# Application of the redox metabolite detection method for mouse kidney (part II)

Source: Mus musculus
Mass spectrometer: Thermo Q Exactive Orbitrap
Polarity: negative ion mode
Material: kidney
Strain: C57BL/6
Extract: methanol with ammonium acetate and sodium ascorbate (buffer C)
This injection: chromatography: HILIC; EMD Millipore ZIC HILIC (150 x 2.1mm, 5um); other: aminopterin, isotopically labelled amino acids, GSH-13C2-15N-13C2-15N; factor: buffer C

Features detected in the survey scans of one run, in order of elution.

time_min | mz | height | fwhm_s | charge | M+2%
2.31 | 252.043 | 9.0e4 | 7 | - | -
2.31 | 116.934 | 8.8e4 | 16 | - | -
2.31 | 873.675 | 7.7e4 | 15 | - | -
2.31 | 134.047 | 6.3e4 | 6 | - | -
2.33 | 268.155 | 1.1e5 | 8 | - | -
2.33 | 211.098 | 6.5e4 | 7 | - | -
2.35 | 243.171 | 4.7e5 | 9 | 1 | 7
2.36 | 221.037 | 3.8e5 | 12 | - | -
2.36 | 249.070 | 1.6e5 | 13 | - | -
2.36 | 184.098 | 1.3e5 | 9 | - | -
2.36 | 191.108 | 7.6e4 | 6 | - | -
2.36 | 379.059 | 6.2e4 | 6 | - | -
2.38 | 145.077 | 3.5e5 | 10 | - | -
2.38 | 223.035 | 1.3e5 | 12 | - | -
2.38 | 179.035 | 1.1e5 | 7 | - | -
2.38 | 111.045 | 8.8e4 | 13 | - | -
2.38 | 228.161 | 7.6e4 | 7 | - | -
2.38 | 170.028 | 7.2e4 | 18 | - | -
2.38 | 179.989 | 6.9e4 | 10 | - | -
2.40 | 360.240 | 2.0e5 | 7 | 1 | -
2.40 | 236.042 | 7.7e4 | 6 | - | -
2.41 | 186.059 | 5.7e5 | 7 | - | -
2.41 | 228.124 | 5.2e5 | 6 | 1 | -
2.41 | 415.234 | 1.7e5 | 7 | - | -
2.41 | 263.140 | 1.3e5 | 7 | - | -
2.41 | 261.128 | 1.1e5 | 6 | - | -
2.41 | 345.120 | 9.8e4 | 4 | - | -
2.41 | 187.098 | 9.4e4 | 18 | - | -
2.41 | 98.025 | 8.1e4 | 10 | - | -
2.41 | 167.071 | 7.9e4 | 9 | - | -
2.41 | 149.097 | 7.5e4 | 9 | - | -
2.41 | 88.040 | 7.3e4 | 13 | - | -
2.41 | 322.779 | 6.6e4 | 7 | - | -
2.43 | 433.208 | 1.9e5 | 6 | - | -
2.43 | 378.242 | 9.3e4 | 10 | 1 | -
2.43 | 415.197 | 7.0e4 | 6 | - | -
2.43 | 231.081 | 5.8e5 | 6 | - | -
2.43 | 242.140 | 5.7e5 | 4 | 1 | -
2.43 | 174.059 | 4.3e5 | 6 | - | -
2.43 | 501.665 | 3.7e5 | 6 | 1 | -
2.43 | 157.087 | 3.6e5 | 16 | - | -
2.43 | 525.161 | 3.1e5 | 6 | - | -
2.43 | 227.165 | 2.6e5 | 6 | - | -
2.43 | 185.118 | 2.0e5 | 9 | - | -
2.43 | 182.046 | 1.8e5 | 6 | - | -
2.43 | 216.070 | 1.7e5 | 7 | - | -
2.43 | 179.065 | 1.7e5 | 12 | - | -
2.43 | 537.665 | 1.5e5 | 5 | 2 | -
2.43 | 386.084 | 1.4e5 | 6 | - | -
2.43 | 273.091 | 1.3e5 | 6 | - | -
2.43 | 391.604 | 1.3e5 | 4 | - | -
2.43 | 199.098 | 1.1e5 | 10 | - | -
2.43 | 515.680 | 1.1e5 | 6 | - | -
2.43 | 376.181 | 1.1e5 | 4 | - | -
2.43 | 313.250 | 1.0e5 | 9 | - | -
2.43 | 537.161 | 1.0e5 | 6 | - | -
2.43 | 382.551 | 1.0e5 | 8 | - | -
2.43 | 314.107 | 1.0e5 | 7 | 3 | -
2.43 | 527.681 | 9.0e4 | 4 | - | -
2.43 | 365.234 | 8.3e4 | 6 | - | -
2.43 | 407.281 | 8.2e4 | 4 | - | -
2.43 | 389.219 | 7.8e4 | 6 | - | -
2.43 | 225.113 | 7.8e4 | 11 | - | -
2.43 | 373.224 | 7.7e4 | 4 | - | -
2.43 | 162.023 | 7.5e4 | 7 | - | -
2.43 | 436.079 | 7.4e4 | 6 | - | -
2.43 | 403.234 | 6.8e4 | 3 | - | -
2.43 | 347.223 | 6.4e4 | 6 | - | -
2.43 | 293.078 | 6.2e4 | 3 | - | -
2.45 | 525.665 | 4.8e5 | 6 | 2 | -
2.45 | 344.537 | 2.2e5 | 7 | 2 | -
2.45 | 419.617 | 2.0e5 | 6 | 2 | -
2.45 | 313.120 | 1.1e5 | 15 | - | -
2.45 | 502.167 | 9.3e4 | 6 | 2 | -
2.46 | 149.061 | 5.4e5 | 6 | - | -
2.46 | 392.102 | 4.8e5 | 4 | 2 | -
2.46 | 236.093 | 4.3e5 | 3 | - | -
2.46 | 107.061 | 4.2e5 | 6 | - | -
2.46 | 193.035 | 4.2e5 | 7 | - | -
2.46 | 513.665 | 4.1e5 | 6 | 2 | -
2.46 | 214.109 | 3.5e5 | 6 | - | -
2.46 | 514.673 | 3.3e5 | 4 | 2 | -
2.46 | 206.082 | 3.0e5 | 9 | - | -
2.46 | 112.986 | 3.0e5 | 16 | - | -
2.46 | 401.219 | 2.9e5 | 5 | 1 | -
2.46 | 178.966 | 2.8e5 | 6 | - | -
2.46 | 175.025 | 2.6e5 | 9 | - | -
2.46 | 399.086 | 2.6e5 | 5 | 1 | 39
2.46 | 136.054 | 2.4e5 | 6 | - | -
2.46 | 384.596 | 2.4e5 | 4 | - | -
2.46 | 513.162 | 1.9e5 | 6 | - | -
2.46 | 394.118 | 1.8e5 | 4 | 1 | -
2.46 | 500.657 | 1.8e5 | 5 | 2 | -
2.46 | 259.033 | 1.8e5 | 4 | - | -
2.46 | 239.997 | 1.5e5 | 3 | - | -
2.46 | 187.134 | 1.5e5 | 9 | - | -
2.46 | 381.543 | 1.4e5 | 4 | 2 | -
2.46 | 127.113 | 1.4e5 | 6 | - | -
2.46 | 169.087 | 1.3e5 | 51 | - | -
2.46 | 241.145 | 1.2e5 | 9 | - | -
2.46 | 213.964 | 1.2e5 | 9 | - | -
2.46 | 442.091 | 1.2e5 | 4 | - | -
2.46 | 475.111 | 1.2e5 | 3 | - | -
2.46 | 313.435 | 1.1e5 | 4 | - | -
2.46 | 234.696 | 1.1e5 | 6 | - | -
2.46 | 167.046 | 1.1e5 | 9 | - | -
2.46 | 155.071 | 1.0e5 | 32 | - | -
2.46 | 315.023 | 9.8e4 | 7 | - | -
2.46 | 561.149 | 9.5e4 | 4 | - | -
2.46 | 372.547 | 9.0e4 | 7 | - | -
2.46 | 238.064 | 8.8e4 | 9 | - | -
2.46 | 336.076 | 8.4e4 | 3 | - | -
2.46 | 387.203 | 8.4e4 | 6 | - | -
2.46 | 271.076 | 8.2e4 | 4 | - | -
2.46 | 381.124 | 7.8e4 | 6 | - | -
2.46 | 381.048 | 7.1e4 | 4 | - | -
2.46 | 485.633 | 7.0e4 | 3 | - | -
2.46 | 349.202 | 6.6e4 | 4 | - | -
2.46 | 273.128 | 6.5e4 | 4 | - | -
2.46 | 371.208 | 6.2e4 | 4 | - | -
2.46 | 243.135 | 6.1e4 | 3 | - | -
2.48 | 273.171 | 8.1e4 | 5 | - | -
2.48 | 487.650 | 6.6e4 | 8 | 2 | -
2.48 | 347.135 | 6.1e4 | 5 | - | -
2.48 | 149.036 | 5.7e5 | 6 | - | -
2.48 | 202.109 | 4.4e5 | 7 | - | -
2.48 | 377.588 | 1.6e5 | 6 | 2 | -
2.48 | 269.176 | 1.5e5 | 4 | - | -
2.48 | 231.588 | 1.5e5 | 3 | - | -
2.48 | 553.338 | 1.4e5 | 9 | 1 | -
2.48 | 285.218 | 1.2e5 | 4 | 1 | -
2.48 | 238.128 | 1.1e5 | 7 | - | -
2.48 | 173.082 | 9.5e4 | 28 | - | -
2.48 | 151.051 | 9.5e4 | 7 | - | -
2.48 | 233.095 | 9.2e4 | 4 | - | -
2.48 | 873.675 | 9.0e4 | 55 | - | -
2.48 | 113.061 | 8.7e4 | 99 | - | -
2.48 | 125.061 | 7.4e4 | 15 | - | -
2.48 | 267.160 | 7.4e4 | 9 | - | -
2.48 | 229.023 | 6.4e4 | 4 | - | -
2.48 | 826.564 | 6.4e4 | 7 | - | -
2.48 | 223.134 | 6.4e4 | 4 | - | -
2.48 | 137.036 | 6.4e4 | 18 | - | -
2.50 | 283.049 | 2.7e5 | 14 | 1 | 33
2.51 | 93.035 | 2.2e5 | 258 | - | -
2.51 | 194.576 | 1.9e5 | 15 | - | -
2.51 | 277.123 | 1.0e5 | 10 | - | -
2.51 | 185.082 | 9.9e4 | 78 | - | -
2.51 | 94.993 | 7.4e4 | 85 | - | -
2.51 | 264.043 | 6.8e4 | 6 | - | -
2.51 | 146.025 | 6.6e4 | 15 | - | -
2.53 | 390.160 | 1.5e5 | 14 | 1 | -
2.53 | 166.023 | 6.1e4 | 24 | - | -
2.58 | 248.023 | 5.3e5 | 15 | 1 | 7
2.58 | 171.012 | 2.1e5 | 13 | - | -
2.58 | 895.595 | 1.0e5 | 33 | - | -
2.58 | 148.044 | 9.8e4 | 10 | - | -
2.58 | 125.900 | 7.6e4 | 10 | - | -
2.58 | 132.046 | 6.6e4 | 9 | - | -
2.60 | 224.022 | 1.5e5 | 16 | - | -
2.60 | 159.066 | 6.3e4 | 6 | - | -
2.63 | 235.091 | 6.2e4 | 12 | - | -
2.65 | 217.065 | 4.5e5 | 19 | - | -
2.65 | 173.118 | 3.6e5 | 21 | - | -
2.65 | 202.018 | 1.2e5 | 15 | - | -
2.65 | 227.129 | 7.5e4 | 14 | - | -
2.68 | 229.029 | 2.4e5 | 20 | - | -
2.68 | 193.070 | 1.6e5 | 18 | - | -
2.68 | 219.096 | 9.3e4 | 16 | - | -
2.68 | 197.082 | 6.4e4 | 21 | - | -
2.70 | 149.001 | 1.4e5 | 9 | - | -
2.73 | 186.023 | 3.1e5 | 16 | - | -
2.73 | 142.033 | 3.0e5 | 15 | - | -
2.73 | 74.025 | 7.9e4 | 16 | - | -
2.75 | 160.044 | 2.2e5 | 18 | - | -
2.75 | 293.151 | 8.8e4 | 24 | - | -
2.75 | 224.083 | 7.4e4 | 7 | - | -
2.75 | 871.660 | 6.1e4 | 25 | - | -
2.78 | 238.045 | 2.1e5 | 21 | - | -
2.78 | 220.065 | 8.9e4 | 14 | - | -
2.80 | 236.048 | 6.3e5 | 21 | - | -
2.80 | 206.013 | 1.2e5 | 15 | - | -
2.80 | 138.020 | 1.2e5 | 57 | - | -
2.83 | 248.096 | 4.4e5 | 17 | 1 | -
2.83 | 183.078 | 1.2e5 | 22 | - | -
2.83 | 227.140 | 1.1e5 | 21 | - | -
2.83 | 74.991 | 7.1e4 | 58 | - | -
2.83 | 200.093 | 6.6e4 | 10 | - | -
2.83 | 298.101 | 6.3e4 | 16 | - | -
2.85 | 83.014 | 3.6e5 | 12 | - | -
2.85 | 186.077 | 9.2e4 | 19 | - | -
2.85 | 459.327 | 6.8e4 | 9 | - | -
2.87 | 430.109 | 3.8e5 | 18 | 1 | -
2.88 | 246.992 | 4.1e5 | 9 | 1 | -
2.88 | 153.067 | 1.4e5 | 18 | - | -
2.88 | 126.002 | 1.0e5 | 15 | - | -
2.88 | 215.129 | 7.8e4 | 27 | - | -
2.88 | 273.171 | 7.5e4 | 24 | - | -
2.88 | 116.080 | 6.3e4 | 28 | - | -
2.90 | 297.098 | 4.0e5 | 19 | - | -
2.90 | 215.140 | 7.3e4 | 24 | - | -
2.92 | 145.034 | 1.9e5 | 22 | - | -
2.92 | 231.044 | 1.4e5 | 19 | - | -
2.92 | 205.055 | 1.4e5 | 18 | - | -
2.92 | 157.051 | 7.4e4 | 74 | - | -
2.95 | 156.067 | 2.9e5 | 18 | - | -
2.95 | 123.056 | 1.5e5 | 19 | - | -
2.95 | 185.057 | 1.1e5 | 22 | - | -
2.95 | 169.098 | 9.7e4 | 99 | - | -
2.95 | 112.004 | 7.6e4 | 16 | - | -
2.97 | 190.054 | 4.8e5 | 19 | - | -
2.97 | 261.055 | 4.3e5 | 17 | 1 | 8
2.97 | 125.024 | 1.0e5 | 19 | - | -
2.97 | 181.995 | 7.9e4 | 12 | - | -
2.97 | 285.058 | 7.3e4 | 14 | - | -
2.97 | 187.134 | 6.9e4 | 21 | - | -
3.00 | 188.093 | 3.1e5 | 25 | - | -
3.00 | 174.041 | 1.0e5 | 12 | - | -
3.00 | 114.020 | 9.8e4 | 19 | - | -
3.00 | 273.091 | 8.5e4 | 15 | - | -
3.00 | 98.025 | 8.4e4 | 88 | - | -
3.00 | 188.576 | 7.3e4 | 10 | - | -
3.00 | 285.171 | 7.2e4 | 12 | - | -
3.00 | 125.900 | 6.6e4 | 21 | - | -
3.02 | 102.020 | 1.4e5 | 15 | - | -
3.02 | 267.047 | 1.4e5 | 14 | - | -
3.02 | 197.057 | 1.0e5 | 19 | - | -
3.02 | 134.061 | 7.8e4 | 15 | - | -
3.02 | 265.119 | 6.3e4 | 27 | - | -
3.05 | 287.041 | 1.6e5 | 19 | - | -
3.05 | 239.165 | 1.3e5 | 27 | - | -
3.05 | 417.119 | 8.5e4 | 19 | - | -
3.05 | 127.040 | 7.8e4 | 74 | - | -
3.05 | 116.035 | 7.4e4 | 22 | - | -
3.07 | 141.019 | 8.5e4 | 19 | - | -
3.10 | 304.050 | 4.8e5 | 15 | 1 | -
3.10 | 286.039 | 4.2e5 | 14 | - | -
3.10 | 201.113 | 3.3e5 | 21 | - | -
3.10 | 235.109 | 1.2e5 | 22 | - | -
3.10 | 100.040 | 1.1e5 | 16 | - | -
3.10 | 315.079 | 7.4e4 | 6 | - | -
3.12 | 205.035 | 3.1e5 | 33 | - | -
3.12 | 161.046 | 3.0e5 | 21 | - | -
3.12 | 154.015 | 9.8e4 | 56 | - | -
3.12 | 182.989 | 6.8e4 | 46 | - | -
3.12 | 203.129 | 6.7e4 | 28 | - | -
3.15 | 127.076 | 1.5e5 | 38 | - | -
3.15 | 133.087 | 1.3e5 | 59 | - | -
3.15 | 99.045 | 7.3e4 | 74 | - | -
3.15 | 187.568 | 7.1e4 | 25 | - | -
3.17 | 146.028 | 6.1e5 | 7 | - | -
3.17 | 362.073 | 1.9e5 | 17 | - | -
3.17 | 160.949 | 9.9e4 | 143 | - | -
3.17 | 253.144 | 8.8e4 | 21 | - | -
3.17 | 186.114 | 6.6e4 | 21 | - | -
3.20 | 201.125 | 2.5e5 | 24 | - | -
3.20 | 304.079 | 1.6e5 | 15 | - | -
3.20 | 255.160 | 1.0e5 | 30 | 1 | -
3.20 | 241.083 | 8.9e4 | 14 | - | -
3.20 | 378.051 | 7.0e4 | 13 | 1 | -
3.22 | 227.165 | 7.4e4 | 25 | - | -
3.22 | 169.062 | 2.3e5 | 15 | - | -
3.22 | 131.035 | 1.8e5 | 27 | - | -
3.22 | 174.023 | 1.3e5 | 24 | - | -
3.22 | 125.900 | 6.9e4 | 7 | - | -
3.22 | 198.041 | 6.5e4 | 16 | - | -
3.22 | 72.993 | 6.3e4 | 10 | - | -
3.22 | 370.581 | 6.3e4 | 4 | - | -
3.24 | 260.150 | 2.6e5 | 19 | - | -
3.25 | 126.056 | 4.7e5 | 18 | - | -
3.25 | 284.163 | 1.9e5 | 13 | - | -
3.25 | 189.113 | 1.5e5 | 40 | - | -
3.25 | 160.044 | 1.1e5 | 19 | - | -
3.25 | 188.072 | 9.0e4 | 15 | - | -
3.25 | 98.061 | 8.3e4 | 15 | - | -
3.25 | 244.046 | 7.3e4 | 13 | - | -
3.25 | 308.099 | 6.7e4 | 13 | - | -
3.27 | 96.977 | 2.9e5 | 6 | - | -
3.27 | 188.002 | 1.1e5 | 13 | - | -
3.27 | 130.033 | 1.1e5 | 18 | - | -
3.27 | 327.072 | 8.3e4 | 13 | 1 | -
3.27 | 108.046 | 6.9e4 | 18 | - | -
3.27 | 74.025 | 6.7e4 | 16 | - | -
3.29 | 87.045 | 5.9e5 | 9 | - | -
3.29 | 176.039 | 3.2e5 | 16 | - | -
3.29 | 86.000 | 1.4e5 | 154 | - | -
3.29 | 174.077 | 1.2e5 | 16 | - | -
3.32 | 210.008 | 2.0e5 | 15 | - | -
3.32 | 259.039 | 1.7e5 | 13 | - | -
3.32 | 200.498 | 1.0e5 | 19 | - | -
3.32 | 186.077 | 6.8e4 | 24 | - | -
3.34 | 248.079 | 4.4e5 | 16 | - | -
3.34 | 213.012 | 2.3e5 | 19 | - | -
3.34 | 231.135 | 2.1e5 | 30 | 1 | -
3.34 | 254.067 | 1.9e5 | 15 | - | -
3.34 | 202.018 | 7.1e4 | 25 | - | -
3.34 | 522.219 | 7.1e4 | 19 | - | -
3.37 | 321.156 | 2.9e5 | 22 | - | -
3.37 | 88.988 | 1.2e5 | 22 | - | -
3.37 | 75.045 | 1.0e5 | 19 | - | -
3.37 | 276.018 | 6.4e4 | 21 | - | -
3.39 | 199.997 | 5.9e5 | 21 | - | -
3.39 | 151.051 | 3.3e5 | 16 | - | -
3.39 | 114.936 | 2.1e5 | 28 | - | -
3.39 | 199.098 | 6.9e4 | 58 | - | -
3.39 | 261.088 | 6.3e4 | 12 | - | -
3.42 | 213.514 | 7.6e4 | 21 | - | -
3.42 | 197.057 | 6.9e4 | 19 | - | -
3.42 | 72.993 | 6.2e4 | 36 | - | -
3.44 | 173.009 | 6.2e5 | 25 | 1 | -
3.44 | 122.968 | 2.8e5 | 154 | - | -
3.44 | 425.103 | 2.2e5 | 18 | - | -
3.44 | 228.932 | 9.7e4 | 47 | - | -
3.47 | 113.036 | 3.0e5 | 15 | - | -
3.47 | 231.077 | 2.9e5 | 18 | 1 | -
3.47 | 240.034 | 8.3e4 | 13 | - | -
3.47 | 180.034 | 7.8e4 | 15 | - | -
3.47 | 139.077 | 7.3e4 | 19 | - | -
3.47 | 119.050 | 6.9e4 | 160 | - | -
3.49 | 145.014 | 4.3e5 | 52 | - | -
3.49 | 114.936 | 1.9e5 | 10 | - | -
3.49 | 138.056 | 1.4e5 | 16 | - | -
3.49 | 138.020 | 1.2e5 | 128 | - | -
3.49 | 168.030 | 1.2e5 | 22 | - | -
3.49 | 269.050 | 1.1e5 | 15 | 1 | -
3.49 | 258.062 | 6.8e4 | 12 | - | -
3.52 | 161.009 | 6.1e5 | 15 | 1 | -
3.52 | 142.051 | 2.6e5 | 18 | - | -
3.52 | 198.954 | 1.1e5 | 131 | - | -
3.52 | 251.104 | 1.0e5 | 30 | - | -
3.52 | 163.113 | 7.2e4 | 83 | - | -
3.52 | 88.049 | 6.3e4 | 16 | - | -
3.54 | 135.030 | 4.1e5 | 15 | - | -
3.54 | 225.150 | 3.1e5 | 27 | 1 | -
3.54 | 193.035 | 1.5e5 | 22 | - | -
3.54 | 229.035 | 9.3e4 | 18 | - | -
3.54 | 152.035 | 7.0e4 | 16 | - | -
3.54 | 138.039 | 6.7e4 | 19 | - | -
3.54 | 873.675 | 6.3e4 | 21 | - | -
3.57 | 96.977 | 3.7e5 | 33 | - | -
3.57 | 161.082 | 1.6e5 | 18 | - | -
3.59 | 192.034 | 3.8e5 | 19 | - | -
3.59 | 191.083 | 1.2e5 | 18 | - | -
3.59 | 133.014 | 9.6e4 | 36 | - | -
3.59 | 143.035 | 6.5e4 | 62 | - | -
3.62 | 138.942 | 1.2e5 | 123 | - | -
3.62 | 133.992 | 9.5e4 | 15 | - | -
3.62 | 154.947 | 6.7e4 | 68 | - | -
3.64 | 335.135 | 5.4e5 | 29 | 1 | 4
3.64 | 145.051 | 5.0e5 | 19 | - | -
3.64 | 304.097 | 1.5e5 | 19 | - | -
3.64 | 411.124 | 9.2e4 | 22 | - | -
3.64 | 147.066 | 8.9e4 | 21 | - | -
3.64 | 283.082 | 6.8e4 | 15 | - | -
3.67 | 158.028 | 2.4e5 | 21 | - | -
3.67 | 128.018 | 2.0e5 | 16 | - | -
3.67 | 158.119 | 9.1e4 | 19 | - | -
3.67 | 141.092 | 6.7e4 | 30 | - | -
3.69 | 263.107 | 2.9e5 | 25 | - | -
3.69 | 204.913 | 1.1e5 | 61 | - | -
3.69 | 277.050 | 9.0e4 | 15 | - | -
3.69 | 229.119 | 6.6e4 | 21 | - | -
3.74 | 185.009 | 1.2e5 | 18 | - | -
3.74 | 125.900 | 6.9e4 | 9 | - | -
3.77 | 255.089 | 3.2e5 | 20 | 1 | -
3.77 | 363.573 | 2.3e5 | 37 | - | -
3.77 | 220.065 | 2.0e5 | 18 | 1 | -
3.77 | 204.067 | 1.5e5 | 19 | - | -
3.77 | 290.063 | 1.0e5 | 14 | - | -
3.77 | 267.146 | 7.6e4 | 9 | - | -
3.77 | 172.062 | 7.0e4 | 24 | - | -
3.77 | 335.064 | 6.2e4 | 17 | - | -
3.79 | 111.009 | 6.2e5 | 15 | - | -
3.79 | 306.049 | 1.9e5 | 18 | - | -
3.79 | 316.050 | 1.5e5 | 22 | - | -
3.79 | 307.041 | 9.0e4 | 15 | - | -
3.82 | 188.939 | 1.6e5 | 70 | - | -
3.82 | 127.004 | 1.5e5 | 18 | - | -
3.82 | 298.914 | 8.2e4 | 12 | 1 | -
3.82 | 219.081 | 7.6e4 | 21 | - | -
3.82 | 179.989 | 6.3e4 | 49 | - | -
3.84 | 101.024 | 5.7e5 | 19 | - | -
3.84 | 236.005 | 4.4e5 | 101 | - | -
3.84 | 334.061 | 4.0e5 | 19 | - | -
3.84 | 245.030 | 3.6e5 | 18 | 1 | -
3.84 | 85.030 | 3.2e5 | 59 | - | -
3.84 | 271.155 | 1.3e5 | 25 | - | -
3.84 | 274.093 | 8.4e4 | 18 | - | -
3.84 | 197.155 | 6.9e4 | 27 | - | -
3.87 | 99.009 | 5.9e5 | 19 | - | -
3.87 | 130.023 | 3.9e5 | 24 | 1 | -
3.87 | 162.023 | 2.8e5 | 22 | - | -
3.87 | 182.964 | 1.1e5 | 118 | - | -
3.89 | 95.980 | 5.1e5 | 61 | - | -
3.89 | 255.062 | 4.3e5 | 24 | 1 | -
3.89 | 112.023 | 2.8e5 | 6 | - | -
3.89 | 183.078 | 1.1e5 | 27 | - | -
3.89 | 258.921 | 1.0e5 | 54 | - | -
3.89 | 213.998 | 9.0e4 | 15 | - | -
3.89 | 364.074 | 8.6e4 | 7 | - | -
